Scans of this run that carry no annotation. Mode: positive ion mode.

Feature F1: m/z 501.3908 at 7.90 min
strong (>30%): 501.391
weak (<5%): 89.060 109.106 124.081 133.091 136.080 142.090 144.081 154.091 172.104 177.116 261.119 289.169 499.320 499.391

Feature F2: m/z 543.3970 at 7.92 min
strong (>30%): 117.094 175.138 313.205 331.214 337.113 371.258 389.261 447.308 505.350 543.403
medium (5-30%): 87.046 89.062 99.080 133.088 157.129 165.095 233.084 233.184 338.118 372.256 506.352 541.379

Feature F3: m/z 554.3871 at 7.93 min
strong (>30%): 554.388
weak (<5%): 89.062 117.096 133.090 175.137 313.210 389.259 421.261 447.298 505.341 551.378 551.876 552.389

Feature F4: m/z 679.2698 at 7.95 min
strong (>30%): 337.114 365.146
medium (5-30%): 338.117 366.150 677.497
weak (<5%): 367.154

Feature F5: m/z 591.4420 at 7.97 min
strong (>30%): 411.373 412.377
medium (5-30%): 589.443
weak (<5%): 413.379 429.384

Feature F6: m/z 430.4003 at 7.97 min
strong (>30%): 311.303
medium (5-30%): 85.030 312.307 428.386 430.401
weak (<5%): 427.344

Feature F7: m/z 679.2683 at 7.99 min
strong (>30%): 337.114 365.145 677.499
medium (5-30%): 338.117 366.148

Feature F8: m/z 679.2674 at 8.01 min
strong (>30%): 337.113 365.146 677.499
medium (5-30%): 338.117 366.150

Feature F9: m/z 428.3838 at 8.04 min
strong (>30%): 311.302
medium (5-30%): 85.031 109.103 157.106 312.305 381.327 428.383
weak (<5%): 125.098 144.104 149.061 183.122 187.118 341.313 369.306 382.335 411.377

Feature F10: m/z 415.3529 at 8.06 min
strong (>30%): 413.334
medium (5-30%): 95.088
weak (<5%): 133.104 147.118 171.126

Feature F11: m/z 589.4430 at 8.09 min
strong (>30%): 589.441
medium (5-30%): 411.372 586.414 587.415
weak (<5%): 89.061 151.077 393.361 395.214 412.378 413.353 531.236 558.026 586.249 587.311

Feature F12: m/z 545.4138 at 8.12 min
strong (>30%): 545.415
medium (5-30%): 337.113
weak (<5%): 101.060 131.075 233.087 338.113 543.399 543.473

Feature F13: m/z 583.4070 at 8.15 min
strong (>30%): 583.407
weak (<5%): 89.061 117.094 157.107 175.136 233.182 267.163 337.110 341.313 371.255 389.258 447.304 505.347 506.345 563.391 580.399 580.896 581.407

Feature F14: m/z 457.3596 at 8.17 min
strong (>30%): 455.346 457.362
weak (<5%): 121.104 149.064 149.136 161.138 439.366 454.398 455.404

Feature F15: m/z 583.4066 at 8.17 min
strong (>30%): 583.407
weak (<5%): 117.093 157.106 157.128 175.136 186.128 233.177 267.162 313.208 331.216 337.104 371.246 389.258 390.265 447.305 505.352 563.391 580.310 580.401 580.895 581.410

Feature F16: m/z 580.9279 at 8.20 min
strong (>30%): 180.994 235.006 263.001
medium (5-30%): 152.999 162.982 199.005 216.994 219.011 237.058 244.990 264.004 319.065 375.130 393.138 449.203
weak (<5%): 275.073 281.013 291.068 293.121 337.073

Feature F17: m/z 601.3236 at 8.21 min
strong (>30%): 315.103 601.324
medium (5-30%): 179.071 259.040 471.185 499.253 527.249 545.260
weak (<5%): 177.033 197.083 260.044 316.106 427.195 443.191 445.205 472.190 500.256 501.267 502.275 528.252 546.262

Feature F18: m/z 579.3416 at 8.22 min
strong (>30%): 180.994 235.005 263.001
medium (5-30%): 152.998 162.983 199.005 216.994 219.010 237.058 244.990 264.004 319.064 375.129 393.139 449.204
weak (<5%): 281.012 291.069 293.122 337.076

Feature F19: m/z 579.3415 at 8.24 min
strong (>30%): 180.994 235.005 263.001
medium (5-30%): 152.998 162.983 199.004 216.994 219.010 237.057 244.990 264.004 319.064 449.202
weak (<5%): 281.012 291.069 293.121 375.129 393.139

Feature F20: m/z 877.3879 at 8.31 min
strong (>30%): 877.389
medium (5-30%): 355.075 356.076 357.075
weak (<5%): 89.060 147.053 177.114 195.055 337.116 358.073 359.072 873.565 874.548 874.600 875.439 875.518 875.580

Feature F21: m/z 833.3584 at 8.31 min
strong (>30%): 833.361
medium (5-30%): 356.076 357.075
weak (<5%): 89.061 133.089 147.050 148.053 184.078 191.078 285.017 286.014 355.078 358.075 359.078 365.147 374.091 375.087 830.412 830.529 831.393 831.483 831.565

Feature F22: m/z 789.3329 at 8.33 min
strong (>30%): 789.333
medium (5-30%): 356.076 357.075
weak (<5%): 89.062 133.090 147.051 184.077 285.013 286.017 287.009 337.108 355.077 357.029 358.073 359.076 375.089 445.239 786.382 787.453 787.516

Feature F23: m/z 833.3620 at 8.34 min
strong (>30%): 833.359
medium (5-30%): 355.076 356.074 357.075
weak (<5%): 133.088 184.077 204.089 337.105 357.035 358.076 359.073 365.139 523.302 829.531 830.501 830.558 831.470

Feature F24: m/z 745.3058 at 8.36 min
strong (>30%): 745.307
medium (5-30%): 357.076
weak (<5%): 89.063 133.089 147.051 195.056 285.016 286.013 287.012 355.078 356.076 358.075 359.071 741.498 742.488 743.503

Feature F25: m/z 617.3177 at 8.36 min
strong (>30%): 315.103 540.013 617.316
medium (5-30%): 179.071 259.039 269.141 275.032 331.098 389.180 393.978 413.982 415.978 455.993 476.002 477.995 487.183 543.245 558.025 561.251 613.922 614.435 615.436

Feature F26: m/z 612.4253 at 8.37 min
strong (>30%): 612.426
weak (<5%): 117.091 175.135 209.057 233.179 259.039 265.122 269.141 315.102 331.216 389.258 417.250 447.298 505.342 553.271 561.255 563.381 609.344 609.423 609.919 610.348 610.421

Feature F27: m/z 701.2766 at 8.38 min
strong (>30%): 701.277
medium (5-30%): 357.075
weak (<5%): 133.087 145.070 147.051 184.075 285.016 286.017 287.010 337.108 355.072 356.075 358.075 359.070 365.144 698.462 699.403 699.482

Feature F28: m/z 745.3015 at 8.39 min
strong (>30%): 745.304
medium (5-30%): 357.074
weak (<5%): 89.062 117.095 145.074 147.051 149.061 184.076 189.102 227.129 337.109 355.070 356.074 358.072 359.073 742.469 743.421 743.497

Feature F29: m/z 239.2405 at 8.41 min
strong (>30%): 105.035
medium (5-30%): 77.041 81.073 95.053 95.085 163.076

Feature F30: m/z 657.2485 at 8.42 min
strong (>30%): 657.250
weak (<5%): 89.063 131.071 133.087 195.051 337.111 338.112 339.117 340.124 357.071 358.076 654.397 654.458 655.353 655.456

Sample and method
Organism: Homo sapiens
Mass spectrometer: maXis
Preparation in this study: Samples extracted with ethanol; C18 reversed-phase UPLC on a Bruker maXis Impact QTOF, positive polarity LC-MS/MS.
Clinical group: healthy late preterm infant
Material: feces
Method: C18 RP-UPLC maXis Impact positive mode
Tags: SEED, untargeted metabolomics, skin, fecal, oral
